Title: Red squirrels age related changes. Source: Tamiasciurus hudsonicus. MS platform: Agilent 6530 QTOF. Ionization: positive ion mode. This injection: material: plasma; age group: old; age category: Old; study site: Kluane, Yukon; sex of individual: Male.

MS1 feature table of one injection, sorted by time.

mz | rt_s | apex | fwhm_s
648.433 | 1193 | 5.7e3 | 5
142.969 | 1194 | 3.1e3 | 37
663.371 | 1195 | 2.6e3 | 5
251.200 | 1195 | 5.3e3 | 2
849.815 | 1195 | 2.6e3 | 5
265.180 | 1196 | 6.5e3 | 7
283.190 | 1196 | 4.5e3 | 5
300.217 | 1196 | 3.1e3 | 6
303.159 | 1196 | 7.5e3 | 5
140.993 | 1196 | 3.4e3 | 18
849.945 | 1196 | 3.1e3 | 6
335.228 | 1197 | 3.0e3 | 6
847.935 | 1197 | 3.0e3 | 6
321.130 | 1197 | 3.5e3 | 4
142.964 | 1198 | 3.0e3 | 4
311.120 | 1198 | 6.6e3 | 4
185.153 | 1198 | 6.2e3 | 5
264.128 | 1198 | 5.0e3 | 5
280.100 | 1198 | 3.8e3 | 4
167.142 | 1198 | 3.5e3 | 5
301.180 | 1199 | 6.8e3 | 5
296.221 | 1199 | 4.7e3 | 5
587.359 | 1199 | 3.3e3 | 6
295.191 | 1200 | 5.7e3 | 6
848.073 | 1200 | 3.3e3 | 5
337.234 | 1200 | 3.0e3 | 4
371.206 | 1200 | 3.3e3 | 5
971.079 | 1200 | 3.2e3 | 17
375.250 | 1201 | 6.3e3 | 5
193.158 | 1201 | 3.9e3 | 4
622.304 | 1201 | 4.8e3 | 5
529.304 | 1201 | 2.7e3 | 11
961.697 | 1202 | 1.6e4 | 4
445.331 | 1202 | 7.0e3 | 5
463.342 | 1202 | 6.9e3 | 4
551.286 | 1202 | 4.1e3 | 6
335.232 | 1202 | 3.3e3 | 5
597.327 | 1202 | 3.2e3 | 5
606.332 | 1202 | 8.3e3 | 6
339.250 | 1202 | 3.0e3 | 5
612.292 | 1202 | 2.9e3 | 5
351.234 | 1202 | 2.7e3 | 6
464.335 | 1202 | 2.7e3 | 5
307.190 | 1204 | 3.2e3 | 4
437.201 | 1205 | 2.6e3 | 5
249.185 | 1206 | 9.0e3 | 6
289.178 | 1206 | 1.2e4 | 6
330.246 | 1206 | 5.9e3 | 6
372.309 | 1206 | 3.2e3 | 5
648.431 | 1206 | 2.6e3 | 7
354.246 | 1207 | 1.1e4 | 5
239.164 | 1207 | 1.6e4 | 7
227.200 | 1208 | 4.7e3 | 5
267.193 | 1208 | 6.9e3 | 6
186.982 | 1208 | 3.8e3 | 52
143.960 | 1210 | 9.8e3 | 62
464.283 | 1211 | 7.3e3 | 11
184.986 | 1211 | 8.4e3 | 54
99.970 | 1211 | 3.9e3 | 48
462.324 | 1211 | 3.1e3 | 5
281.173 | 1212 | 1.2e4 | 5
305.174 | 1212 | 6.9e3 | 6
522.287 | 1212 | 3.2e3 | 12
140.994 | 1213 | 3.6e3 | 15
259.189 | 1213 | 2.7e3 | 4
399.180 | 1213 | 5.8e3 | 5
145.955 | 1214 | 4.3e3 | 52
129.054 | 1215 | 3.6e3 | 7
167.017 | 1215 | 3.0e3 | 4
265.176 | 1215 | 2.9e3 | 4
181.158 | 1215 | 6.1e3 | 5
335.221 | 1215 | 5.9e3 | 7
635.377 | 1215 | 4.5e3 | 5
577.374 | 1215 | 4.1e3 | 5
766.397 | 1215 | 4.1e3 | 6
223.170 | 1215 | 3.0e3 | 5
163.148 | 1216 | 3.0e3 | 5
140.067 | 1216 | 2.6e3 | 5
321.207 | 1217 | 4.2e3 | 3
529.314 | 1218 | 3.9e3 | 8
959.008 | 1220 | 3.0e3 | 7
955.892 | 1220 | 3.9e3 | 4
957.458 | 1220 | 3.4e3 | 5
958.007 | 1220 | 2.9e3 | 7
955.683 | 1221 | 5.8e3 | 4
957.246 | 1221 | 3.6e3 | 5
955.800 | 1221 | 5.0e3 | 6
858.114 | 1221 | 2.8e3 | 6
953.005 | 1222 | 1.5e4 | 6
953.237 | 1222 | 1.2e4 | 6
957.910 | 1222 | 2.7e3 | 7
950.912 | 1222 | 1.6e4 | 5
953.359 | 1222 | 1.0e4 | 7
858.008 | 1222 | 3.1e3 | 6
955.576 | 1223 | 6.0e3 | 5
957.789 | 1223 | 3.1e3 | 8
956.676 | 1224 | 4.8e3 | 5
239.166 | 1224 | 2.6e3 | 4
337.236 | 1225 | 9.7e3 | 10
972.891 | 1225 | 7.0e3 | 4
377.231 | 1225 | 3.2e3 | 5
973.006 | 1226 | 6.4e3 | 7
404.265 | 1226 | 5.1e3 | 5
369.228 | 1226 | 4.6e3 | 5
244.228 | 1226 | 3.0e3 | 4
973.132 | 1226 | 4.5e3 | 9
973.245 | 1226 | 3.2e3 | 3
251.199 | 1228 | 2.8e3 | 4
291.194 | 1228 | 6.1e3 | 5
143.960 | 1229 | 6.8e3 | 10
184.986 | 1230 | 5.8e3 | 10
293.176 | 1230 | 4.9e3 | 4
126.978 | 1230 | 4.5e3 | 10
128.988 | 1230 | 3.1e3 | 11
503.335 | 1230 | 3.0e3 | 7
413.267 | 1230 | 2.6e3 | 5
158.998 | 1230 | 4.7e3 | 10
97.970 | 1230 | 2.6e3 | 10
84.960 | 1231 | 1.8e4 | 10
141.959 | 1231 | 1.3e4 | 10
499.305 | 1231 | 1.0e4 | 6
423.289 | 1231 | 5.0e3 | 5
405.276 | 1231 | 3.6e3 | 6
172.976 | 1231 | 4.6e3 | 8
182.984 | 1231 | 3.1e3 | 10
205.196 | 1232 | 1.2e4 | 4
303.195 | 1232 | 7.4e3 | 4
416.265 | 1232 | 6.0e3 | 4
263.202 | 1232 | 4.1e3 | 4
289.178 | 1232 | 3.3e3 | 4
200.201 | 1232 | 3.2e3 | 4
145.955 | 1232 | 2.9e3 | 9
620.285 | 1233 | 2.8e3 | 4
335.224 | 1233 | 3.5e3 | 6
997.092 | 1235 | 3.9e3 | 3
992.978 | 1236 | 1.4e4 | 7
994.857 | 1236 | 6.6e3 | 6
994.975 | 1236 | 6.2e3 | 6
996.736 | 1236 | 4.3e3 | 4
882.657 | 1236 | 4.0e3 | 4
993.466 | 1236 | 3.4e3 | 5
992.853 | 1236 | 1.8e4 | 6
993.098 | 1236 | 1.0e4 | 7
880.212 | 1236 | 5.1e3 | 5
880.314 | 1236 | 4.2e3 | 5
431.281 | 1236 | 3.4e3 | 7
995.607 | 1237 | 5.5e3 | 5
996.976 | 1237 | 3.6e3 | 7
356.262 | 1237 | 3.0e3 | 6
880.432 | 1237 | 2.7e3 | 4
993.224 | 1237 | 7.1e3 | 5
993.354 | 1237 | 4.8e3 | 7
995.726 | 1237 | 4.4e3 | 5
997.837 | 1237 | 2.8e3 | 8
995.480 | 1238 | 6.7e3 | 7
995.104 | 1238 | 6.1e3 | 8
365.137 | 1240 | 4.3e3 | 6
359.222 | 1241 | 4.3e3 | 4
454.293 | 1242 | 5.4e3 | 5
377.265 | 1242 | 3.7e3 | 5
141.959 | 1243 | 1.2e4 | 13
158.998 | 1243 | 3.9e3 | 13
300.290 | 1243 | 6.5e3 | 5
128.987 | 1243 | 2.8e3 | 13
182.984 | 1244 | 3.2e3 | 11
172.977 | 1244 | 4.5e3 | 11
184.986 | 1245 | 5.1e3 | 12
126.978 | 1245 | 4.0e3 | 27
84.960 | 1245 | 1.8e4 | 27
567.163 | 1245 | 3.8e3 | 4
279.163 | 1248 | 8.7e3 | 3
381.262 | 1250 | 3.7e3 | 4
937.880 | 1251 | 4.8e3 | 3
211.110 | 1251 | 4.0e3 | 4
961.135 | 1252 | 5.2e3 | 9
937.575 | 1252 | 1.2e4 | 7
899.165 | 1252 | 6.3e3 | 4
929.131 | 1252 | 5.8e3 | 6
852.425 | 1253 | 5.5e3 | 6
335.124 | 1253 | 8.6e3 | 5
339.249 | 1253 | 5.5e3 | 6
313.143 | 1253 | 3.3e3 | 5
943.171 | 1253 | 2.7e3 | 5
389.230 | 1254 | 5.2e3 | 4
779.566 | 1254 | 3.8e3 | 7
852.624 | 1254 | 3.0e3 | 5
941.068 | 1254 | 4.7e3 | 6
854.246 | 1254 | 4.0e3 | 6
937.677 | 1255 | 8.1e3 | 4
939.666 | 1255 | 5.0e3 | 5
939.769 | 1255 | 4.2e3 | 7
405.229 | 1255 | 4.2e3 | 4
463.274 | 1256 | 3.2e3 | 10
463.269 | 1257 | 3.6e3 | 6
469.292 | 1258 | 5.4e3 | 6
447.310 | 1258 | 4.4e3 | 5
363.112 | 1258 | 4.2e3 | 4
179.570 | 1258 | 4.1e3 | 4
143.960 | 1261 | 5.1e3 | 13
405.230 | 1262 | 4.9e3 | 5
